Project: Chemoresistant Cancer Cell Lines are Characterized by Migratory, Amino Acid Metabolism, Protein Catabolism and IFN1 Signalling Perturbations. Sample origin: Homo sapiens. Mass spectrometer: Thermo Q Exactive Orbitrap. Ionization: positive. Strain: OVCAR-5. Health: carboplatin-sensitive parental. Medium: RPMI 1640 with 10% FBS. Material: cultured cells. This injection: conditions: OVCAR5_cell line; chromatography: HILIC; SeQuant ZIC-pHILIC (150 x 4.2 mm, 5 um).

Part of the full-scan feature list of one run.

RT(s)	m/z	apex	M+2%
545	146.9961	1.0e6	-
545	328.9075	7.8e5	-
545	246.8762	7.8e5	-
546	212.0549	8.6e5	-
547	192.0869	1.2e6	-
547	156.0655	1.0e6	-
547	236.0726	7.5e5	-
547	213.1233	6.6e5	-
547	241.1546	3.5e6	-
547	242.8805	1.4e6	-
547	215.0355	1.3e6	-
547	357.9167	7.6e5	-
547	233.8907	7.1e5	-
547	274.0248	7.0e5	-
548	279.1589	6.1e5	-
548	242.7922	5.8e5	-
549	164.9815	1.3e6	-
549	355.9180	1.1e6	-
549	395.2150	1.1e6	-
549	314.8921	8.2e5	-
549	418.2906	7.2e5	-
549	209.1653	6.7e5	-
549	139.0424	6.1e5	-
552	215.0486	1.1e6	-
552	174.0762	9.2e5	-
552	235.8884	8.4e5	-
552	90.0914	7.5e5	-
553	146.9706	1.2e6	-
553	128.9535	1.1e6	-
553	215.1391	1.1e6	-
555	229.1546	3.4e6	-
555	116.0705	1.6e6	-
555	269.0206	6.5e5	-
556	121.9580	1.3e6	-
556	326.1570	7.8e5	-
556	309.9434	7.2e5	-
556	472.3765	6.5e5	-
557	218.1024	1.1e6	-
557	485.8101	1.1e6	-
557	349.2645	2.7e6	-
557	394.8797	2.3e6	-
557	279.1311	1.0e6	-
557	701.4929	9.4e5	-
557	386.9446	8.5e5	-
557	355.2230	6.2e5	-
558	396.8775	3.0e6	-
558	486.2921	2.0e6	-
558	175.9875	1.9e6	-
558	144.9369	1.5e6	-
558	487.8085	1.0e6	-
558	177.9860	9.7e5	-
559	162.9846	2.0e6	-
559	398.8760	1.6e6	-
559	158.1175	1.6e6	-
559	152.0219	5.8e5	-
560	136.0481	3.4e6	-
560	114.0795	3.1e6	-
560	123.9549	8.8e5	-
561	144.9341	1.0e6	-
561	462.3495	9.8e5	-
561	166.9803	8.2e5	-
562	114.0514	3.5e6	-
562	144.9603	3.4e6	-
562	114.0831	2.4e6	-
562	145.0064	2.1e6	-
562	146.9592	1.5e6	-
562	212.8971	1.2e6	-
562	249.1846	7.7e5	-
563	174.0219	2.3e6	-
563	388.9429	8.8e5	-
563	276.9703	7.8e5	-
563	233.8699	6.8e5	-
564	147.0269	6.7e5	-
565	123.9644	2.5e6	-
565	104.9590	7.5e5	-
566	375.2386	1.6e6	-
566	226.0822	1.0e6	-
566	118.0823	6.1e5	-
567	139.0503	7.5e5	-
567	316.9105	7.4e5	-
567	462.8494	6.5e5	-
567	424.7415	5.8e5	-
567	192.0689	3.2e6	-
567	146.9682	1.9e6	-
567	146.9998	1.7e6	-
567	244.8784	1.6e6	-
567	212.1287	6.3e5	-
567	233.9537	6.2e5	-
567	153.8596	6.0e5	-
568	298.1143	2.3e6	-
568	144.9667	2.2e6	-
568	333.8113	7.7e5	-
569	178.0862	3.0e6	-
569	231.1337	6.4e5	-
570	244.0140	1.3e6	-
570	334.9446	6.9e5	-
571	141.1136	3.0e6	-
571	196.8843	1.9e6	-
571	145.0294	1.6e6	-
571	332.9467	6.3e5	-
